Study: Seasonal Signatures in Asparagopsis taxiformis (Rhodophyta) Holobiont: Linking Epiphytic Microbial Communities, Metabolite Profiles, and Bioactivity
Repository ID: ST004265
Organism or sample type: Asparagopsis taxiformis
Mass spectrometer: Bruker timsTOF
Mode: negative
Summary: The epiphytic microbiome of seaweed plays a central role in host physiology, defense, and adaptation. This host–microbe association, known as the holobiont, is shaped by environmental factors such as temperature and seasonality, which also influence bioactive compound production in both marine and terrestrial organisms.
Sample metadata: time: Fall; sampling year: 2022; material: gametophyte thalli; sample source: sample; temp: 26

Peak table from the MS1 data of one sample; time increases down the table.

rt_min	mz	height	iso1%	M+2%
0.52	276.7499	1.7e4	-	-
0.52	118.9122	1.6e4	-	-
0.52	300.8351	1.5e4	-	-
0.52	120.9101	1.5e4	-	-
0.52	298.8369	1.3e4	-	-
0.52	344.7453	1.3e4	-	-
0.52	228.8333	1.2e4	-	-
0.52	250.8026	1.2e4	-	-
0.52	344.8266	1.0e4	-	-
0.52	346.8247	9.8e3	-	-
0.52	296.7597	7.7e3	-	-
0.52	298.7580	7.2e3	-	-
0.52	302.8332	7.1e3	-	-
0.52	346.7412	7.1e3	-	-
0.52	394.7283	7.0e3	-	-
0.52	396.7261	6.8e3	-	-
0.52	243.0631	6.7e3	-	-
0.52	400.6531	6.7e3	-	-
0.52	238.8855	6.7e3	-	-
0.52	442.7151	6.1e3	-	-
0.52	256.8447	4.4e3	-	-
0.52	398.6557	4.3e3	-	-
0.55	258.8119	2.5e4	-	-
0.55	220.9311	2.5e4	16	97
0.55	299.0068	2.1e4	-	-
0.55	260.8098	1.3e4	-	-
0.55	256.8141	1.2e4	-	-
0.55	360.7366	1.2e4	-	-
0.55	358.7389	1.2e4	-	-
0.55	278.7169	9.8e3	-	-
0.55	280.7147	9.0e3	-	-
0.55	216.8009	7.0e3	-	-
0.55	441.0184	5.7e3	-	-
0.55	320.9101	5.5e3	-	-
0.55	356.7416	5.3e3	-	-
0.55	372.8240	5.3e3	-	-
0.55	400.8236	5.1e3	-	-
0.55	115.0764	4.9e3	-	-
0.55	218.7994	4.6e3	-	-
0.55	362.9429	4.5e3	-	-
